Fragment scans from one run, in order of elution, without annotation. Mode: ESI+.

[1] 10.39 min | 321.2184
59.9542/6 239.0220/5 281.8802/18
288.9548/23 289.0964/7 295.8615/30
296.1653/11 302.8643/47 321.2174/999

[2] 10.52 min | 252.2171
56.0568/375 84.9569/999 100.0721/506
136.9257/63 142.9434/380 149.1208/137
151.0962/389 173.9585/172 174.9521/186
182.1495/123 188.9697/362 189.9800/128
192.9372/709 201.9452/184 202.9591/764
206.0054/522 206.8991/425 214.2511/197
215.9432/257 220.1678/497 234.9102/182
234.9462/73 244.2521/93

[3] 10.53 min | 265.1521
56.0565/123 84.9591/106 110.9737/26
117.0668/63 119.0836/112 129.0043/86
129.0409/160 144.1022/142 158.8923/195
159.0372/38 165.0567/45 165.0871/91
170.9848/80 187.1118/57 193.9575/172
200.9562/88 203.9549/29 206.9238/65
215.0700/56 215.9640/149 216.9166/46
219.1454/585 220.0016/123 228.9044/159
229.1261/105 232.9969/29 237.1626/47
265.1522/999

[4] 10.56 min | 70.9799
56.9620/124 70.9813/999

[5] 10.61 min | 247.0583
84.9587/509 111.0141/394 113.0258/147
140.1447/705 141.9895/766 148.9644/999
166.9104/310 170.9257/154 171.0608/490
171.0850/77 182.9824/410 184.9708/719
196.8959/285 196.9847/735 201.0780/763
214.9144/804 214.9785/56 215.0659/126

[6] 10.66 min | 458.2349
376.1165/8 380.1300/7 425.8119/9
425.8980/16 426.0723/16 426.7816/20
426.9754/20 428.2536/32 431.2566/16
435.2066/14 435.7047/11 442.5056/16
458.2331/999

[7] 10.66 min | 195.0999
55.0548/44 56.9627/121 82.0643/199
84.9595/999 116.9299/33 119.0103/277
121.9415/211 130.9458/101 134.9413/239
144.9976/69 147.0189/160 148.9595/82
150.9086/61 151.0971/85 153.0910/97
153.1252/107 168.0592/174 176.9587/137
179.1180/75

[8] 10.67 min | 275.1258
83.0466/118 84.9563/177 106.0091/177
106.0186/84 108.9927/73 118.9613/81
131.0849/68 138.9808/153 139.0369/175
140.9166/585 145.0991/87 168.9905/173
174.9216/60 181.0578/46 185.0828/203
193.0674/63 206.9243/314 208.9147/125
210.9234/40 210.9473/32 211.0626/422
211.0929/241 214.9186/178 218.8265/216
224.9126/366 225.0192/82 229.0773/79
275.1260/999

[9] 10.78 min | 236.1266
61.0407/216 84.9589/460 113.9065/123
141.9867/609 142.0109/72 151.9781/902
152.0396/37 160.9007/999 160.9482/76
169.0440/491 192.1753/414 192.9404/232
217.9404/126 218.1508/71 236.1289/722

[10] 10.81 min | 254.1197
149.0928/71 170.1064/721 170.1631/71
172.8750/74 175.8776/195 176.9559/123
189.9090/382 206.0549/140 215.9380/192
218.0009/183 221.8712/33 222.9648/130
254.1214/999

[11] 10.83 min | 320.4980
89.0577/196 128.0672/310 167.1033/56
209.9508/114 218.0984/128 219.8911/75
221.1112/110 233.0726/475 240.1153/999
262.1274/46 271.0591/182 271.1306/271
275.1071/147 277.0923/328 278.1005/81
284.1458/77 287.1086/89 303.0960/244

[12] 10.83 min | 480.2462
73.0301/69 87.0419/35 97.0636/44
120.0809/329 128.0706/55 134.0856/57
146.9419/139 154.8154/22 189.0474/111
227.1427/143 233.0665/240 277.1008/112
303.1122/169 351.1719/60 383.1812/253
393.2203/116 403.0902/18 414.1985/81
416.8955/44 433.8235/32 436.7188/159
448.7282/58 450.7440/82 480.2466/999

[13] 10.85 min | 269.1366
81.0308/14 84.9633/8 121.0649/101
126.9999/15 132.9977/21 136.9298/15
137.0450/135 137.0681/18 142.9811/40
167.0650/117 167.0991/11 182.0757/64
186.9716/58 208.9853/81 214.9382/95
218.1599/7 218.9469/30 219.1517/7
232.9436/29 251.1232/32 251.8716/27
255.1950/101 257.1328/38 269.1361/999

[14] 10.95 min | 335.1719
89.0615/200 100.1100/117 111.0119/195
124.0815/94 125.0027/122 133.0887/135
174.0730/180 189.0006/104 196.0839/168
218.0951/294 233.0709/419 240.1105/442
245.1061/380 247.1130/208 248.8916/92
260.8598/308 262.1216/295 275.1016/129
277.0951/509 278.0958/96 280.9198/156
284.1371/154 289.1311/566 306.1419/139
317.1317/117 321.1215/109 328.1682/133
335.1700/999

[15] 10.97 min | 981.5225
571.3423/10 836.9763/35 894.5639/6
903.6321/39 934.1676/7 934.9437/8
978.3333/40 979.6579/7 980.0206/24
981.5258/999

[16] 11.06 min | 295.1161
57.0704/399 89.0579/696 91.0523/431
110.0619/715 141.1154/999 178.0093/641
195.8451/375 198.1309/267 217.1272/268
218.0060/93 222.1198/267 222.1716/35
226.9574/268 227.1772/200 230.9699/126
231.1699/123 232.1099/193 232.9171/191
235.0064/297 237.1471/806 244.9708/433
249.1130/378 252.2854/147 258.9078/177
258.9524/156 259.8992/222 263.9802/349
278.2570/195

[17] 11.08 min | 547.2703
189.0448/52 233.0687/102 277.0960/113
392.1854/35 436.2120/85 449.7211/34
502.2508/229 502.7572/85 524.2677/999
524.7695/646 525.2724/67

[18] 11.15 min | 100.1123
55.0558/808 57.0686/31 68.9834/211
71.9285/59 71.9510/262 83.0841/235
96.9883/29 100.1141/999

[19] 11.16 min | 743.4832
81.0339/12 203.1393/20 559.5906/52
587.3492/21 591.7827/17 639.8199/50
646.3865/12 684.6273/23 685.4638/16
703.4584/18 706.4691/20 725.4653/27
732.6127/52 734.4494/23 737.5010/53
739.0741/56 739.1321/9 739.2622/54
739.8257/13 740.2081/44 741.7056/54
741.8596/57 743.4833/999

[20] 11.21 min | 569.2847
524.9875/9 546.2805/249 546.7184/14
546.7836/52 566.3726/30 566.4689/8
569.2845/999

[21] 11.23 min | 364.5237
67.0148/494 73.0272/138 129.0399/135
174.0714/499 177.1096/181 196.0830/999
218.1005/863 233.0709/136 259.0840/295
277.0938/753 284.1355/330 286.8967/244
303.1138/363 321.1249/545 349.8508/319
350.1801/777 360.1824/353

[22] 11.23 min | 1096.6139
179.1044/19 331.1831/6 645.3518/8
763.4844/8 858.4954/13 859.4337/15
1015.3215/39 1030.9999/6 1091.9706/7
1092.2876/48 1092.3990/9 1092.8820/6
1093.2152/10 1093.4343/17 1094.4675/48
1094.5375/9 1094.6718/48 1094.8297/5
1095.1091/47 1096.6107/999

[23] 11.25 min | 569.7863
189.0462/66 233.0705/123 277.0968/83
365.1501/35 436.2171/45 502.7540/40
524.2671/160 524.7673/44 546.2806/999
546.7843/619 547.2828/222

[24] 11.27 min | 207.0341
89.0569/50 93.0351/169 98.9831/119
114.9147/46 124.9621/59 128.9979/116
130.9976/42 131.0177/341 134.9406/36
151.0343/34 156.9589/61 175.0078/999
201.0752/47

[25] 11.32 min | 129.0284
55.0541/15 56.9418/37 84.9563/23
85.0109/37 97.0053/237 100.9324/173
100.9525/36 101.9331/8 109.0242/54
129.0305/999

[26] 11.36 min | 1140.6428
649.3660/9 833.0396/24 997.2036/6
1001.2238/49 1001.7883/49 1005.4774/8
1070.1738/49 1071.7279/49 1072.5527/9
1124.8220/48 1126.9984/19 1130.7719/6
1133.3676/8 1134.1693/11 1136.4958/42
1137.5577/18 1137.6183/6 1138.5580/49
1138.6875/5 1138.9994/76 1139.1217/20
1140.6410/999

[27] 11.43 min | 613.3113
459.5306/15 590.3069/181 590.8112/76
591.3104/12 593.6232/8 607.1874/15
610.6447/15 613.3107/999

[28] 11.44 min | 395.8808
345.1765/8 363.9051/8 395.8815/999

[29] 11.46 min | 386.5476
58.0411/72 64.0093/118 65.0048/72
73.0642/194 86.0224/45 89.0602/999
103.0696/66 130.0457/130 131.0627/567
133.0851/265 152.0594/169 174.0711/153
177.1120/75 196.0892/182 227.1008/106
233.0677/52 277.0951/51 284.1314/80
306.1519/67 321.1242/51 380.1947/80
381.1874/64

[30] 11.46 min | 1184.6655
203.1081/10 235.1724/23 667.1773/14
1019.5031/26 1112.3040/42 1112.4071/12
1112.4529/10 1137.8997/7 1176.8914/14
1182.8337/6 1184.6649/999

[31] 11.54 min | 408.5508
67.0143/373 73.0633/132 89.0594/999
111.0378/203 115.0779/124 133.0880/238
152.0572/128 166.0957/171 177.1112/333
188.0987/129 215.8257/138 218.0938/144
227.1043/147 240.1071/195 262.1270/298
283.1116/185 284.1391/528 287.1506/138
303.1046/128 316.1477/187 321.1234/137
348.1536/166 349.1862/124 351.9269/259
393.8763/496 394.2114/331

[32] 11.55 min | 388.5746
89.0582/98 117.0890/84 124.0782/95
133.0846/601 168.1121/171 173.8786/38
177.1128/546 199.1278/863 221.1394/999
222.1383/199 243.1543/409 250.8242/149
265.1603/259 287.1772/168 287.1989/134
309.1874/112 327.2036/91 371.2207/91
375.2358/113

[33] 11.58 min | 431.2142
58.9586/111 67.0152/86 89.0610/100
145.0170/267 182.0622/77 189.0434/389
190.0479/62 233.0702/454 234.0758/242
258.0588/107 259.0811/68 277.0980/189
303.1144/112 321.1248/162 357.1697/79
362.8727/86 368.8483/72 371.1694/84
386.2123/68 386.8553/120 401.2005/233
414.1934/71 415.8782/999 416.2081/247

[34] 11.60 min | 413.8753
62.0580/223 67.0180/209 86.0943/272
89.0597/999 100.1140/437 133.0857/378
138.0300/481 146.0323/340 159.0466/160
160.0444/586 175.0535/198 177.1107/443
182.1525/229 183.0956/550 189.0436/278
204.0743/558 210.1528/318 233.0450/280
233.0760/492 284.1340/125 291.0709/140
320.1042/146 365.9497/494 377.9247/164
382.8763/283 389.2079/368 394.1989/280
399.1926/296

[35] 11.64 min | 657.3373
578.6655/10 604.0773/10 634.3346/184
634.8340/45 635.1524/6 642.3073/10
642.3677/10 645.2305/7 653.8156/10
655.3759/7 657.3363/999

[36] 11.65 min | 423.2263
67.0150/26 89.0596/30 133.0891/39
144.0795/13 175.0974/14 177.1112/19
196.0898/16 218.0959/9 222.1414/13
227.1053/21 233.0743/11 240.1107/34
259.0862/11 262.1256/19 277.0935/10
306.1539/10 321.1198/14 322.1224/15
328.6685/13 343.3392/10 366.1506/10
409.2212/36 423.2253/999

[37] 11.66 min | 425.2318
188.0997/8 381.0690/6 417.8785/6
418.2420/10 425.2318/999

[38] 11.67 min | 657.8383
233.0700/42 277.0956/84 612.3195/86
612.8167/85 613.3209/45 634.3326/999
634.8347/733 635.3373/326

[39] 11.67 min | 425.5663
59.0504/91 73.0657/207 89.0616/549
90.0597/230 103.0163/137 111.0425/999
131.0296/288 133.0516/469 133.0877/406
175.0538/512 176.0628/221 188.1012/183
195.0614/422 198.0965/174 199.0960/311
219.0791/98 344.3052/165

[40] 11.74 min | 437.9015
67.0165/32 68.0205/7 73.0279/7
89.0585/38 115.0747/11 132.0567/8
133.0892/13 145.0173/5 155.1037/6
166.0842/15 174.0722/7 177.1108/17
196.0887/11 218.0975/26 233.0689/13
321.1247/6 347.1383/9 423.2285/56
423.8951/21 437.9004/999

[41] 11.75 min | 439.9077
67.0155/59 86.9706/18 89.0580/27
111.0426/75 126.0664/43 133.0845/46
144.0769/20 156.1183/8 175.0551/26
177.0799/43 195.0608/56 219.0828/24
221.1356/18 437.2254/14 439.9080/999

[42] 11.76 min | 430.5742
87.0450/181 133.0854/127 175.0859/131
177.1096/155 219.1146/699 221.1383/554
277.8172/680 278.1454/484 307.1700/999
402.1977/202 407.1413/159 415.8972/408
416.8684/517 425.2473/616

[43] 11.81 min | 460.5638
61.0386/156 89.0597/70 133.0861/54
145.0175/58 151.1106/65 175.0575/90
189.0436/344 233.0697/473 235.0757/66
259.0889/74 277.0979/206 278.0974/74
303.1140/51 366.1485/48 383.1770/117
401.2029/135 412.7412/50 415.8696/46
424.8845/82 430.8853/266 431.2223/88
435.3004/87 441.2435/80 445.2281/999
445.8924/228

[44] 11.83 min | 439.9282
89.0610/19 133.0870/20 155.1004/9
210.1179/9 221.1379/6 265.1653/12
265.1899/7 301.8411/9 375.2202/7
430.1761/5 433.2684/12 439.9273/999

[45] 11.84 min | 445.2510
133.0846/5 233.7825/8 240.1431/6
248.7986/7 365.8567/7 438.3476/10
439.9281/11 440.2540/10 445.2510/999

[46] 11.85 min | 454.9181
67.0157/24 73.0669/20 89.0599/57
90.0619/7 111.0409/58 124.0793/15
133.0531/39 133.0887/36 155.0692/20
166.0878/15 177.1056/10 193.0327/10
195.0583/27 199.0984/44 342.8439/13
406.2446/8 411.7529/7 421.0709/8
425.2326/22 437.8980/18 454.9177/999

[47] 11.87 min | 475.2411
67.0154/60 100.9908/82 107.0477/58
145.0653/115 189.0459/115 195.0576/63
219.0794/54 233.0715/604 275.0790/59
277.0974/211 303.1149/68 386.8576/114
401.1982/151 409.8696/77 415.8879/59
425.8886/52 430.8909/69 431.2238/86
445.2309/568 445.8993/48 449.2203/73
455.2578/44 459.5530/97 459.9081/969
460.2376/999 460.9019/62 463.2500/105
472.2649/71

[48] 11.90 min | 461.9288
232.1301/8 320.1790/6 447.9179/5
461.9299/999

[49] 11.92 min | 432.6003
89.0585/243 95.1311/96 102.0711/258
117.0933/112 133.0883/750 146.0949/291
155.1008/105 177.1120/999 199.1262/685
221.1389/445 243.1535/470 265.1703/475
276.7928/104 287.1833/490 309.1940/414
309.7004/188 352.7591/111 353.2150/210
365.2129/127 415.2494/107

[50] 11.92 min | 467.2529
67.0151/28 73.0297/10 73.0643/10
88.0455/11 89.0599/106 90.0624/10
100.9882/6 102.0649/11 133.0849/63
174.0712/9 177.1139/17 196.0881/15
199.0982/10 217.0962/13 218.0918/6
233.0656/16 249.1164/10 262.1231/6
277.0953/6 322.1341/8 328.1614/9
347.1390/6 365.1447/5 452.9051/53
453.2426/17 455.2484/20 467.2520/999

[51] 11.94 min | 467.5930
67.0147/389 88.0489/83 89.0597/999
90.0605/107 133.0839/402 134.0870/173
157.0156/81 177.1099/258 189.0443/157
196.0862/104 218.1027/333 221.1372/170
231.1463/173 233.0689/182 240.1124/86
262.1239/214 284.1327/127 287.1484/89
347.1759/71 383.1875/180 409.1786/78
414.2027/134 419.2294/86 452.9089/198

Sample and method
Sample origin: Mus musculus
MS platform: 6545 Q-TOF LC/MS
Study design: Bronchoalveolar lavage fluid from mice with or without induced acute respiratory distress syndrome (ARDS) was profiled by untargeted LC-MS/MS. ARDS mice received sham, LPS, or engineered extracellular vesicles (IL4 or IL10) treatments, compared with healthy controls.
Health: ARDS
Extract: chloroform-methanol-water (1:3:1)
Material: bronchoalveolar lavage fluid
Latitude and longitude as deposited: 40.00 N, 83.02 W
Treatment: ARDS, sham treatment
Title: Untargeted metabolomics of mice BALF (treatment of ARDS with EVs) (POS mode 1E4 1E3)
MassIVE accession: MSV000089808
